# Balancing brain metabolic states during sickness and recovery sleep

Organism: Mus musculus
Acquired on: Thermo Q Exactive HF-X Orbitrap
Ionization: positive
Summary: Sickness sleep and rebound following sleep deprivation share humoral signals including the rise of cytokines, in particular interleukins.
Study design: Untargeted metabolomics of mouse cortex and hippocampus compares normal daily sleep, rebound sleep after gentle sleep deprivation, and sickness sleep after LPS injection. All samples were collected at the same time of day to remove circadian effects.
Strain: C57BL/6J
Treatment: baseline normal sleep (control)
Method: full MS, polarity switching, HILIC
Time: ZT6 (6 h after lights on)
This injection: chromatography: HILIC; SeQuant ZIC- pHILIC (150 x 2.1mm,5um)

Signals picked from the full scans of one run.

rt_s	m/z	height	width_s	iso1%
715	86.0600	1.2e6	160	-
715	79.0212	7.3e5	363	-
715	251.1850	1.5e5	10	-
716	728.8228	1.3e5	12	-
717	176.9530	1.1e6	7	-
717	119.0896	4.2e5	363	-
717	510.8881	3.6e5	41	-
717	228.1230	1.8e5	58	-
717	176.9286	1.6e5	4	-
718	95.9965	2.9e5	9	-
718	399.8994	1.3e5	28	-
718	234.1851	1.2e5	39	-
718	208.1907	1.2e5	26	-
719	176.9737	3.1e6	6	-
719	430.0881	1.3e5	49	-
720	136.0215	1.5e6	305	-
720	176.9902	1.2e6	13	-
720	194.0195	4.5e5	15	-
720	352.9883	3.6e5	15	-
720	212.1199	3.6e5	15	-
720	808.7766	1.3e5	16	-
721	122.0811	2.7e6	9	-
721	238.0238	3.4e5	16	-
721	177.0143	1.6e5	16	-
723	331.0019	2.5e5	38	-
723	156.1382	1.4e5	35	-
724	193.9927	4.8e5	16	-
724	126.0549	3.3e5	234	-
724	95.9965	3.3e5	4	-
724	686.8516	1.3e5	43	-
725	124.0869	2.5e6	71	-
725	176.9516	1.1e6	10	-
725	193.9752	4.3e5	12	-
725	125.1002	1.2e5	19	-
726	413.9874	1.7e5	11	-
726	166.1074	1.6e5	79	-
726	141.1273	1.3e5	22	-
727	352.8815	3.6e5	18	-
727	164.1280	1.8e5	19	-
727	76.0756	1.7e5	24	-
728	176.9669	1.6e6	16	-
728	352.9244	7.7e5	21	-
728	193.9930	6.6e5	20	-
728	212.0901	5.0e5	35	-
728	356.2791	1.7e5	85	-
728	239.1486	1.3e5	17	-
728	121.0647	1.2e5	7	-
729	98.9841	1.9e6	6	-
729	176.9526	1.2e6	12	-
729	193.9767	4.3e5	13	-
729	193.9908	2.8e5	27	-
730	176.9913	7.9e5	6	-
730	905.7734	1.3e5	80	-
732	255.9533	2.0e5	9	-
732	213.1848	1.6e5	54	-
732	190.1437	1.3e5	16	-
733	135.1015	3.0e6	7	-
733	220.1819	4.6e5	65	-
733	194.0201	4.0e5	10	-
733	176.9286	1.7e5	17	-
733	143.0702	1.2e5	12	-
734	98.9841	2.1e6	21	-
734	150.1124	1.3e5	110	-
735	107.0490	1.2e5	8	-
736	176.9538	6.3e5	10	-
736	352.9883	3.8e5	20	-
736	176.9845	3.1e5	19	-
736	676.7107	1.4e5	46	-
736	332.1853	1.3e5	194	-
736	663.4529	1.2e5	26	-
737	176.9898	1.2e6	21	-
737	212.1195	3.7e5	31	-
737	177.0138	1.9e5	45	-
737	109.0760	1.4e5	50	-
737	100.0392	1.3e5	22	-
738	133.0859	1.5e5	62	-
738	134.1174	1.5e5	48	-
739	135.1015	3.0e6	10	-
739	133.1011	1.6e5	87	-
739	200.1724	1.2e5	18	-
740	176.9756	1.2e6	26	-
740	352.9475	5.4e5	25	-
740	355.9090	2.5e5	19	-
740	536.8159	2.0e5	17	-
740	514.8467	1.6e5	19	-
740	712.7793	1.3e5	17	-
742	262.1435	1.3e5	57	-
743	401.8786	3.4e5	21	-
743	330.1696	2.1e5	35	-
743	338.8827	1.5e5	12	-
744	135.1015	3.2e6	13	-
744	122.0811	3.0e6	18	-
744	124.0869	2.3e6	55	-
745	418.9050	2.0e5	16	-
746	174.1126	1.5e5	90	-
746	281.9941	1.4e5	6	-
747	132.1018	2.7e6	16	-
747	128.1069	2.3e6	19	-
747	156.1382	1.4e5	13	-
747	154.0862	1.3e5	22	-
